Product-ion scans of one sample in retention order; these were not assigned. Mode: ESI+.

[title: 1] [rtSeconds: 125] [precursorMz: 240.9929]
#m/z	Intensity
239.1519	56
239.1273	57
224.9503	60
223.9664	48
220.9891	52
217.9582	48
198.9950	52
197.9708	52
183.0639	55
181.0580	56
180.9855	341
170.8116	55
169.0889	48
163.9746	107
162.9733	999
146.0031	51
137.1292	62
133.0880	50
124.0739	52
123.0342	52
122.9569	52
116.9652	50

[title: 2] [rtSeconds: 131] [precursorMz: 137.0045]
#m/z	Intensity
134.9751	133
134.9246	81
132.1026	73
125.0118	201
122.0318	74
120.9767	93
120.8694	93
120.0481	76
117.9337	83
116.9093	111
116.0052	999
115.9794	83
114.9871	73
107.8684	97
106.9994	770
101.0072	76
99.9896	81
98.9971	111
97.9947	263
97.9681	83
97.9307	78
90.0073	95

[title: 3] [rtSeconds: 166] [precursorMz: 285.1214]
#m/z	Intensity
283.1476	999
283.1142	381
283.0804	395
271.0593	266
266.1782	424
265.2617	271
265.1450	271
265.0705	271
259.0748	324
251.1268	623
251.0897	266
241.0805	347
205.0850	443
202.0864	519
199.0650	381
195.0671	276
189.0496	266
187.0376	733
182.0634	281
173.1237	276
171.0456	304
151.0280	285

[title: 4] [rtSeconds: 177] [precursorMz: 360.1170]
#m/z	Intensity
358.2025	500
345.0921	456
340.6911	442
333.0860	427
332.0747	398
305.1769	369
287.1266	391
286.0989	521
282.1606	384
281.9634	369
266.1346	398
261.0081	999
227.1091	369
217.1216	572
215.1146	420
191.1981	398
191.1128	384
179.0738	413
177.0943	427
155.0807	398
139.0023	492
69.0583	369

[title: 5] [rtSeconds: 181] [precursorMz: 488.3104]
#m/z	Intensity
486.2798	425
471.3075	831
470.2882	999
467.2764	293
430.2969	443
414.2744	317
413.2577	425
378.2523	305
367.1795	329
339.0891	299
299.0919	317
289.1534	341
277.0226	311
251.1241	407
223.1331	287
211.1326	383
199.0426	419
159.1091	347
153.0477	323
151.0661	281
128.9377	305
124.0251	341

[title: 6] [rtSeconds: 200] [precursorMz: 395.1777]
#m/z	Intensity
392.2084	553
334.1038	691
321.1364	510
319.1516	999
319.0641	531
318.1866	605
317.1651	467
316.0897	839
311.0245	542
309.1741	574
291.0890	489
275.0289	563
273.1541	574
261.0779	478
254.1274	478
252.1453	574
225.0578	478
214.8986	510
183.1393	489
166.0721	531
164.9992	520
149.1362	489

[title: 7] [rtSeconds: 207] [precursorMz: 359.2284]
#m/z	Intensity
357.2009	999
322.1677	422
321.2325	396
315.1815	508
300.1322	473
296.1427	517
283.8847	508
281.0617	431
273.1466	422
261.0938	534
241.1595	586
229.1225	413
227.0954	448
225.0576	405
212.1214	473
211.1457	405
208.0886	517
203.1091	482
191.1429	482
167.0866	448
142.0819	534
125.0600	465

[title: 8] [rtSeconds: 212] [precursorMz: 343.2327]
#m/z	Intensity
341.2092	966
341.1400	999
327.1620	260
307.1504	219
303.1600	260
301.1357	466
299.1537	252
288.1080	219
281.1617	219
275.1639	219
267.0995	227
263.0635	239
261.0702	351
258.0709	219
248.1758	219
245.0834	367
202.0949	227
187.1184	223
173.0504	231
164.0698	248
133.0535	281
105.0714	223

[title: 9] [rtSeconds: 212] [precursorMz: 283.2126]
#m/z	Intensity
281.1723	999
273.1835	548
252.0661	560
248.2354	548
247.1173	548
239.1408	646
235.1796	585
227.1464	573
225.1054	548
221.1095	621
215.1494	560
214.0445	609
212.0825	682
209.1342	573
202.1600	573
197.1294	524
195.1033	719
195.0838	573
189.0247	573
159.1416	658
155.0880	646
137.0242	524

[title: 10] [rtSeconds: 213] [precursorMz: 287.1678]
#m/z	Intensity
285.2791	65
285.1682	179
285.0956	999
267.2094	92
261.1390	44
256.0601	49
255.0752	51
245.0780	64
244.1482	44
221.0867	46
216.0409	50
203.0894	69
199.1477	65
195.8213	50
194.0652	44
192.0632	53
185.0848	54
183.0612	71
171.0406	50
165.1219	52
155.0663	44
151.0086	43

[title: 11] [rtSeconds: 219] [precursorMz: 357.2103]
#m/z	Intensity
355.1916	663
355.0457	538
348.6529	567
330.6820	500
325.1465	538
315.6851	538
310.0739	500
295.2118	528
282.9097	644
281.0771	999
279.1996	634
276.8993	519
238.1556	557
222.1116	624
212.0721	509
205.1193	711
197.1239	644
193.0677	615
192.0878	615
179.0790	519
161.0655	509
105.0702	586

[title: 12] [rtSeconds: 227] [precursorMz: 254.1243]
#m/z	Intensity
252.1230	999
249.1050	614
237.0514	677
236.1055	572
235.0914	562
221.1311	666
220.0699	593
216.0789	562
206.1812	551
205.0796	708
194.0181	625
191.1458	583
179.1484	957
167.1098	583
166.0824	864
164.0751	677
158.0140	593
157.0274	603
152.0743	645
150.0564	572
145.1027	593
98.9773	551

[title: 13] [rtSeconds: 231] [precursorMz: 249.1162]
#m/z	Intensity
247.1662	999
247.1264	459
233.1178	366
216.1019	373
215.1405	346
211.1476	526
209.0857	353
209.0339	366
208.0855	399
201.0832	346
200.1023	752
191.1093	519
175.0904	466
171.0819	366
170.1097	373
169.0474	519
167.0670	526
163.0363	353
161.1058	386
160.0642	353
149.0388	346
122.0634	559

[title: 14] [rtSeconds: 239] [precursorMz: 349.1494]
#m/z	Intensity
347.2222	738
347.1828	758
347.1318	470
315.1891	477
315.1382	392
309.1090	444
287.1401	999
271.1294	979
250.1237	359
250.0890	438
249.1060	509
245.1131	490
237.1525	379
226.0740	418
219.1736	470
217.1126	516
187.0735	516
149.0584	359
145.0667	418
143.0840	496
106.0801	359
105.0701	856

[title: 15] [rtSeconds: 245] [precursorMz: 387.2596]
#m/z	Intensity
385.2549	575
374.7109	481
358.2327	528
355.2011	528
347.1197	462
341.1426	415
329.1599	443
329.1022	434
327.2288	999
320.0242	405
279.1097	471
273.1439	528
263.1299	490
261.0164	500
230.1284	415
196.0718	471
190.0191	443
165.0910	481
157.1020	500
155.0285	405
145.0953	443
133.0718	528

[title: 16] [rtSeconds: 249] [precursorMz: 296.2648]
#m/z	Intensity
294.1482	869
278.2417	724
257.9793	724
245.1992	739
234.0539	825
217.0942	999
209.0564	710
199.0530	811
172.0401	753
166.0405	796
165.0253	855
163.0294	796
128.9711	768
122.0774	869
121.0636	710
116.0560	724
107.9658	941
101.0807	739
99.0798	768
95.0876	811
90.9761	710
46.0639	710

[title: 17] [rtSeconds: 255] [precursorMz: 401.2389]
#m/z	Intensity
399.2440	797
399.2130	999
399.1174	545
385.2306	472
381.2349	472
359.1268	325
343.2221	300
329.1653	356
324.1930	319
307.1375	307
291.1163	294
247.1332	319
238.1651	368
226.0891	294
225.1713	300
225.0818	319
219.1734	325
195.1385	398
195.1063	300
186.0868	294
147.1154	307
147.0824	307

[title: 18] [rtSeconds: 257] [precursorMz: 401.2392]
#m/z	Intensity
399.2551	531
399.2089	404
399.1132	404
386.2384	510
385.2388	999
385.1402	389
382.1915	425
351.1402	446
343.2380	389
341.1699	361
314.1189	524
313.1706	510
298.0812	432
295.3319	375
284.0896	397
267.1691	361
265.1844	375
228.1496	382
181.9778	382
156.1086	361
135.0514	361
135.0098	354

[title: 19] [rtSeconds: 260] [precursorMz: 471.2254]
#m/z	Intensity
469.3018	698
469.2004	630
459.0406	475
413.1856	524
408.0077	485
397.0992	524
383.1179	727
368.0001	533
334.8755	475
322.1573	475
321.1462	999
301.0089	465
299.1396	495
299.1022	689
285.0719	475
270.3066	495
269.0974	737
267.0615	960
251.2045	524
235.2043	475
235.1647	465
195.1230	553

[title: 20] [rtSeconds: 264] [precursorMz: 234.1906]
#m/z	Intensity
232.1311	839
219.1878	653
215.1931	733
215.0294	626
210.8970	666
207.0995	639
206.1123	852
195.0476	799
194.0428	679
183.0879	653
180.1030	626
168.0267	666
165.0527	799
162.1001	666
157.0521	666
140.0529	879
137.0974	786
130.0632	679
122.0360	613
106.0324	666
105.0346	999
104.9653	653

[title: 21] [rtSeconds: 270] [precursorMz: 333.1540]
#m/z	Intensity
331.1782	423
331.1404	500
321.0683	347
302.0929	323
299.1894	370
273.1034	364
271.1970	300
257.9778	317
257.1657	388
256.1681	999
254.1203	447
233.1146	300
225.1352	323
214.9218	300
214.0939	317
194.9949	306
187.0706	300
172.0392	382
147.0774	317
145.0690	394
125.0043	311
105.0693	841

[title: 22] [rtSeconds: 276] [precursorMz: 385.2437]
#m/z	Intensity
383.2171	334
383.1783	331
359.3207	194
347.1163	201
339.1647	217
326.2172	338
325.2187	289
319.9464	217
309.1777	198
307.1719	346
305.1735	251
286.1469	255
285.1466	999
283.1276	209
282.0905	266
279.1733	277
239.1015	239
223.2849	217
163.1434	205
161.1364	201
151.0698	201
121.0993	190

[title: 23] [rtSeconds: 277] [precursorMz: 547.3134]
#m/z	Intensity
547.3070	103
514.2795	53
449.2057	51
421.0341	56
403.1234	53
368.9017	50
302.2220	57
287.1446	81
286.1502	173
285.1463	999
268.1286	57
256.1334	59
243.1479	65
243.0952	54
231.0929	50
224.0767	56
216.0936	57
215.1234	57
185.0836	63
108.0131	65
105.0777	50
97.9327	65

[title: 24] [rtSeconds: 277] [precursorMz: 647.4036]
#m/z	Intensity
615.2932	99
578.6390	97
403.2447	228
391.0428	95
387.2397	164
386.2413	390
385.2357	999
364.9598	105
357.1623	118
341.1615	99
336.0091	95
325.2136	263
321.8716	101
313.2362	97
286.1428	112
285.1740	107
263.1312	101
206.8103	93
145.1003	93
137.1013	110
118.0439	118
115.0789	103

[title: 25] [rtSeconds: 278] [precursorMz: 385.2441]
#m/z	Intensity
383.2184	437
383.1284	529
345.0397	298
343.1369	304
337.1485	291
327.2282	582
325.2101	874
318.0734	318
285.1439	999
267.1325	298
242.1746	298
229.1458	311
223.1632	291
217.0896	390
187.1554	344
175.1146	298
174.1415	390
171.1196	285
161.1400	463
157.0998	450
143.0869	291
93.0671	285

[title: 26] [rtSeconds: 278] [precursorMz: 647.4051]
#m/z	Intensity
619.1303	67
516.1229	53
483.0107	49
464.2018	48
433.2418	66
387.2467	68
386.2408	312
385.2331	999
384.2214	50
383.0870	47
377.1814	56
355.1944	50
327.2360	59
326.2245	73
325.2148	192
313.2152	50
299.1956	55
291.9966	54
269.7182	58
247.0208	48
225.1446	47
187.1418	50

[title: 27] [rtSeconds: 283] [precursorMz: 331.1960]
#m/z	Intensity
329.2058	999
315.1838	356
314.1703	591
314.1280	251
303.8850	283
289.1433	413
276.1573	387
271.9320	256
270.9517	293
254.1212	356
243.1389	424
243.1076	262
232.9299	314
223.1631	298
214.1380	293
201.1570	277
183.1179	262
180.0451	262
177.0847	277
145.0620	262
105.0739	288
64.0568	293

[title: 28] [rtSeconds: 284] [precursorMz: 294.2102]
#m/z	Intensity
292.2027	999
265.7033	299
262.1017	304
256.1718	299
250.1895	445
246.0709	293
237.0486	282
236.0936	277
226.0234	342
218.1553	255
214.9157	608
203.1435	467
179.0367	255
172.0286	255
165.0786	277
160.1780	255
160.1339	711
152.0622	272
150.0663	358
146.1235	261
105.0676	266
95.0551	288

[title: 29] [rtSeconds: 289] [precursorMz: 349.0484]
#m/z	Intensity
347.2212	93
347.1780	161
340.9666	58
317.1332	68
306.2138	63
303.1568	60
293.9789	59
286.9401	60
271.1267	89
259.1649	68
257.0858	65
229.1938	72
221.1577	63
217.1920	66
213.9312	63
205.0197	62
200.0942	70
188.0101	115
187.0186	136
186.0144	999
175.0829	79
151.1481	63

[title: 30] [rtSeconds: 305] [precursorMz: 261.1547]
#m/z	Intensity
259.2838	164
258.0259	156
244.1427	230
243.1381	738
233.1537	999
233.1151	208
232.1068	159
231.1390	169
228.1172	237
219.1379	298
219.1037	252
217.0897	191
215.1443	376
213.0910	161
205.1222	300
205.0875	161
189.1236	220
189.0952	323
187.0732	188
171.0460	154
159.0817	166
143.0866	188

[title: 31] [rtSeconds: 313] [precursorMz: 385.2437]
#m/z	Intensity
383.3143	256
383.2617	377
383.1245	999
383.0350	265
380.9047	265
371.2141	246
347.2612	260
341.2069	256
337.1447	251
328.0422	279
323.2035	353
309.1420	335
308.1638	242
305.1526	232
303.1396	260
297.1542	242
255.0961	246
228.2668	232
195.0702	307
185.0539	251
152.0818	293
143.0865	260

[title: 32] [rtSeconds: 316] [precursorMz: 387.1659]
#m/z	Intensity
385.2325	999
385.1323	178
384.2352	224
384.1702	172
369.6510	175
327.1558	162
313.1796	169
312.1985	305
311.2561	240
309.9268	188
309.1850	250
307.0710	191
300.2874	224
280.1050	178
270.0023	195
253.1385	178
231.1805	172
223.1004	165
220.0374	162
215.1015	159
133.0678	178
105.0675	243

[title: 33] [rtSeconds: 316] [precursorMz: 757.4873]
#m/z	Intensity
656.7609	348
653.6524	356
650.9128	356
543.1703	371
472.2239	371
464.0341	348
439.2852	364
439.2207	999
417.2594	613
417.2285	348
413.2582	356
391.2258	356
384.2248	348
328.0780	364
321.1755	401
317.1792	379
312.2083	439
277.1683	356
263.9767	356
246.0518	341
205.1222	386
167.1098	386

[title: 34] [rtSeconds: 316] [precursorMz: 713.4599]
#m/z	Intensity
574.7626	500
481.2884	431
439.2197	431
434.2236	470
427.2484	441
423.2337	411
415.2227	421
404.9981	431
402.2273	558
396.1365	588
395.1817	999
388.1803	598
359.1922	431
335.1508	480
333.1585	441
326.1954	450
321.2041	500
316.1824	441
298.0569	411
291.1297	450
269.1559	411
227.1015	450

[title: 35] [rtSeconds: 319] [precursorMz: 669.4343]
#m/z	Intensity
667.4008	845
398.1105	834
397.1168	746
396.1170	626
387.1536	680
372.1762	636
371.2557	999
365.1295	933
357.0355	955
353.2001	648
352.2215	735
351.1344	922
341.0604	823
319.1630	626
317.1715	812
312.1918	779
283.2207	615
231.2012	648
226.9482	593
185.1373	571
164.9528	582
133.9869	659

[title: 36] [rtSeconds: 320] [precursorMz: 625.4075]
#m/z	Intensity
623.3184	712
623.2862	937
621.0909	550
585.2147	550
531.4016	562
419.2138	537
382.2177	624
365.1263	612
353.1932	537
312.2042	999
309.1793	575
308.1663	575
299.1224	637
287.1428	575
281.1422	587
275.1471	537
273.1140	550
217.1123	550
209.1490	749
186.1569	562
177.0922	637
157.0993	612

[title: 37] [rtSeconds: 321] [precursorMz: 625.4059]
#m/z	Intensity
623.3628	678
619.3131	604
461.4314	641
407.1720	518
365.1385	814
352.9099	617
348.1666	543
338.0953	752
315.1764	543
312.1949	950
309.2116	592
307.2281	999
305.1707	555
258.1183	506
243.1231	641
216.0848	617
215.0884	580
192.0825	691
158.9736	641
147.9986	555
141.0583	765
107.9676	592

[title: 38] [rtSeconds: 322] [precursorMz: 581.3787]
#m/z	Intensity
579.3038	884
578.3134	815
568.0508	666
511.1524	655
508.9501	792
487.2056	574
467.5653	585
411.2302	563
344.1642	930
326.1742	999
319.2919	609
307.2039	655
266.0829	563
265.1812	563
263.1983	746
263.1249	907
261.1553	631
247.1302	563
226.9504	907
217.9613	609
214.1206	643
195.1064	655

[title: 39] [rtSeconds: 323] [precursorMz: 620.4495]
#m/z	Intensity
617.4131	876
604.4124	799
584.7977	722
553.3060	860
526.0994	799
510.3384	722
502.9114	706
483.2819	691
366.4024	799
365.1236	691
339.1759	691
333.2207	999
291.1606	706
264.1613	706
237.0945	691
204.1005	814
200.0522	952
194.1070	737
191.1130	845
165.0863	814
122.1045	753
121.0621	737

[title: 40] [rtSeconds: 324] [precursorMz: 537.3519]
#m/z	Intensity
507.2006	666
484.4464	609
481.1755	505
478.1201	609
459.0067	597
456.2437	999
443.5004	563
440.8054	505
375.1472	597
341.0588	528
331.2256	540
329.1679	517
325.2189	517
299.1302	574
299.1061	505
287.1504	540
215.0877	735
199.0999	597
184.1104	942
155.0041	574
152.1088	528
147.0825	574

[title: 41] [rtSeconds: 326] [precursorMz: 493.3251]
#m/z	Intensity
484.2841	749
477.9197	849
438.2726	799
411.1978	733
397.2142	716
385.2478	783
382.1927	716
374.1994	816
370.2982	716
370.1272	982
344.8104	749
318.1655	849
288.9183	766
282.1507	766
280.1452	883
250.0923	883
243.1182	999
237.1158	733
198.9221	883
178.0553	716
155.0721	883
125.0423	899

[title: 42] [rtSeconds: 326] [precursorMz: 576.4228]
#m/z	Intensity
576.4152	999
574.3417	495
573.8569	403
559.3763	586
545.3018	513
463.5630	477
431.2184	861
415.2028	403
304.2008	440
297.1885	596
284.0225	403
254.1307	513
232.0742	449
225.0728	467
223.0650	403
177.1085	403
162.0472	431
156.0762	403
153.0552	532
128.0670	458
119.0841	403
119.0494	422

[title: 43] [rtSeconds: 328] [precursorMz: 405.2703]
#m/z	Intensity
403.2400	782
403.1280	999
364.6821	348
363.2014	377
344.1230	326
341.1429	340
329.1819	333
329.1169	326
327.2313	340
326.1753	333
319.1173	377
317.1224	456
300.1943	333
299.1658	514
281.1317	333
256.9396	326
228.1103	333
179.1696	398
150.0831	362
112.1367	391
106.0714	319
105.0684	326

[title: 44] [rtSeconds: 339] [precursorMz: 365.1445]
#m/z	Intensity
363.2599	188
363.2390	196
363.2127	167
363.1691	162
363.1087	999
358.8943	157
345.1169	136
327.1882	154
322.1714	162
321.2148	167
316.2139	147
305.2463	142
237.8026	142
233.1485	136
231.0897	136
193.1209	214
164.0292	134
150.1015	157
149.0899	260
137.0584	386
129.0712	134
69.9825	139

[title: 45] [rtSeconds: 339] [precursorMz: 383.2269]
#m/z	Intensity
381.0987	87
376.6825	92
342.0624	230
341.0612	999
318.1546	77
315.1939	96
312.9613	77
303.1491	94
301.9174	81
299.1057	77
295.1025	133
273.1554	83
236.1574	79
218.9818	85
216.9105	98
215.0503	79
202.0781	79
185.1242	77
175.1460	77
169.0267	90
149.0244	77
105.0674	107

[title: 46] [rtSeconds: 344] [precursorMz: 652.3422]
#m/z	Intensity
367.1458	46
366.1387	174
365.1356	999
312.1748	38
311.1858	92
310.1801	432

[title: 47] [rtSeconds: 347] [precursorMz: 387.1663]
#m/z	Intensity
385.2542	32
372.1457	36
345.2500	32
319.6828	38
312.1753	74
311.1823	170
310.1811	999
309.0970	34
302.1803	33
286.7791	34
283.1107	35
277.1749	32
262.0820	32
261.0584	44
228.1013	31
211.1486	37
211.0671	39
201.1512	39
185.0104	37
176.9018	40
165.0528	33
160.1273	35

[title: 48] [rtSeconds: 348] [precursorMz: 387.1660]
#m/z	Intensity
385.2351	100
372.1516	31
312.1776	88
311.1855	149
310.1815	999

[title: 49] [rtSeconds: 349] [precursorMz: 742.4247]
#m/z	Intensity
683.1946	61
677.7695	69
533.2298	64
458.2058	64
457.2277	177
456.2251	218
455.2193	476
452.2515	63
427.7327	65
404.1972	60
401.1673	250
391.1604	65
350.1459	109
349.1696	61
333.1425	61
325.0532	63
312.1783	82
311.1861	227
310.1800	999
267.0865	65
152.9344	63
99.0762	63

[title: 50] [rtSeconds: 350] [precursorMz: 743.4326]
#m/z	Intensity
611.1229	85
533.1147	78
456.2119	129
455.2153	398
455.0659	72
447.1525	73
429.2238	76
401.1707	297
384.2361	73
383.1835	73
366.1372	93
350.1442	128
311.1850	285
310.7820	87
310.1796	999
305.1591	99
256.7512	79
235.1276	87
226.9543	72
192.0684	99
190.9145	73
161.0553	70

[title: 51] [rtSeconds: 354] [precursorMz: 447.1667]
#m/z	Intensity
445.2948	999
445.2483	721
409.1417	587
402.1952	576
399.8796	576
399.2024	752
381.2228	597
367.1359	566
366.1377	700
365.1411	638
362.8107	556
337.1881	546
333.1620	546
310.1790	803
269.1101	535
243.9397	700
226.9545	587
205.1004	597
200.0800	587
177.1613	556
145.0978	546
105.0735	886

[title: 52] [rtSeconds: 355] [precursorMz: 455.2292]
#m/z	Intensity
431.7436	305
424.1478	287
421.2386	293
396.8972	329
396.7069	293
395.1796	329
352.1703	287
350.1484	999
333.1444	365
327.2354	323
325.1614	293
317.2221	299
314.2269	317
310.1814	454
257.2176	311
253.0634	335
245.1391	574
230.1893	305
213.1655	526
140.9213	305
127.0398	305
121.0008	305

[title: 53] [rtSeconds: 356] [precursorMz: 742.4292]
#m/z	Intensity
738.4884	75
652.7224	63
591.8067	68
549.8053	72
457.1884	70
456.2227	146
455.2176	238
398.2702	67
387.1370	61
367.1457	89
359.1851	65
350.1500	205
345.2209	57
322.1541	68
311.1814	249
310.1805	999
294.1498	57
289.1690	72
262.9233	62
198.9615	60
161.0936	57
149.0586	66

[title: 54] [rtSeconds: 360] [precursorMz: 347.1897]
#m/z	Intensity
345.2484	140
345.1989	270
345.1519	501
344.1468	221
310.1058	133
298.0468	130
280.9686	135
270.1165	150
269.1151	282
268.2199	177
267.2149	312
262.1187	999
255.0940	123
254.0950	255
248.1024	260
247.0952	663
241.0789	137
239.0712	245
209.0931	140
208.1262	133
159.1193	125
155.9246	125

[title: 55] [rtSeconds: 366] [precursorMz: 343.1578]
#m/z	Intensity
341.2007	49
318.3327	53
313.1696	44
307.1413	44
303.1501	68
302.1432	190
301.1415	999
283.0342	44
279.0640	58
267.2134	61
267.1750	43
244.0845	81
207.0253	44
181.1011	46
164.0821	41
163.0760	99
162.8946	50
156.1399	57
137.0805	67
123.0851	50
101.0117	41
90.0921	41

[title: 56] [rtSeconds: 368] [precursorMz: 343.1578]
#m/z	Intensity
341.2049	130
341.1506	137
339.1245	71
324.1436	76
323.1456	82
304.1454	80
303.1530	88
302.1445	428
301.1426	999
285.1876	96
272.1152	104
245.0821	75
243.0789	81
212.0840	67
211.1171	69
187.1472	67
187.0104	135
163.0752	141
161.1340	116
156.1399	173
105.0695	127
100.0733	96

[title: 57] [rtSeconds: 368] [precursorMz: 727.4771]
#m/z	Intensity
536.6138	434
495.1269	462
455.2094	565
452.1930	603
451.1917	443
450.1156	565
432.1157	490
419.1796	424
406.7466	424
399.2238	415
390.9209	443
344.1567	471
343.1453	999
310.1772	669
302.1509	471
301.1415	716
263.1369	631
250.1113	424
247.0801	546
235.1312	424
211.0650	415
140.0485	424

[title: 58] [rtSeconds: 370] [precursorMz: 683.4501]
#m/z	Intensity
551.3455	401
514.2925	444
431.2096	470
423.2090	478
410.3019	470
409.1914	487
407.2051	444
403.2539	461
401.2658	393
398.1226	410
365.1464	401
355.2426	504
345.1455	410
343.1501	401
335.1270	598
331.1128	418
328.2112	393
301.1603	435
301.1363	999
276.0396	470
231.1380	435
185.0618	470

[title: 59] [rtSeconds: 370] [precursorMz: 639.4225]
#m/z	Intensity
636.2737	160
605.3148	260
604.3065	206
381.1235	279
365.1943	172
365.1361	999
364.1083	218
363.2459	254
363.1118	351
362.9321	215
361.2359	203
361.2025	388
361.0199	203
351.1919	203
301.2054	157
301.1426	578
294.1766	166
279.1631	172
274.3129	157
235.1034	239
204.9882	185
60.9510	157

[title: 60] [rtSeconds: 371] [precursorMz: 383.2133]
#m/z	Intensity
381.2536	577
381.2046	792
381.1631	646
381.1317	405
337.3304	474
337.1038	379
326.1303	517
314.1627	379
302.1484	654
301.1387	999
297.0781	396
286.1490	448
280.1092	689
280.0576	405
261.0518	517
221.0124	439
203.1061	448
197.0120	387
163.2143	370
163.0695	405
145.1097	396
144.9970	405

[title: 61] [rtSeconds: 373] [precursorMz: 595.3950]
#m/z	Intensity
592.3297	262
578.3809	247
551.5847	267
522.2720	242
454.6892	247
439.1940	237
429.2701	308
382.2344	262
356.0839	237
351.0917	272
319.1366	288
318.1190	494
317.2066	328
317.1176	999
315.2258	464
315.1893	252
310.1830	469
301.1447	666
297.0685	267
263.0562	267
189.1262	272
168.0761	288

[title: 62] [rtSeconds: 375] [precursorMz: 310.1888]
#m/z	Intensity
308.1659	624
295.7803	383
294.2660	458
279.0805	383
277.1257	406
257.0805	391
253.1453	383
253.0593	646
244.1019	376
235.1363	999
231.0659	398
229.0796	458
228.0686	391
224.1752	383
214.8785	526
207.1198	376
207.0969	436
205.0827	564
161.0406	383
152.0525	398
121.1082	511
99.0844	383

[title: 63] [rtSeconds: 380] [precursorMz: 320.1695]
#m/z	Intensity
303.1810	440
300.1186	415
297.2054	440
291.1958	423
279.3395	440
279.2231	398
277.2189	440
250.8229	398
247.0893	482
244.0828	415
227.0206	609
219.0289	406
202.1772	500
190.1243	703
177.0952	423
165.0887	449
161.1364	398
156.1398	423
145.1003	440
131.0548	517
105.0697	999
103.0576	474

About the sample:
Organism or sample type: Cyanobacteria
Instrument: maXis
Study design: A library of chromatographic fractions from cyanobacteria collections was profiled by LC-MS/MS for molecular networking and natural product discovery. Runs are plate-well fractions plus DMSO and solvent blanks; no treatment comparison is designed.
Preparation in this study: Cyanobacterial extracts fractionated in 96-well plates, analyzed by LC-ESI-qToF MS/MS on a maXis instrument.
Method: LC-ESI-qToF MS/MS, maXis
Project: Cyanobacteria
MassIVE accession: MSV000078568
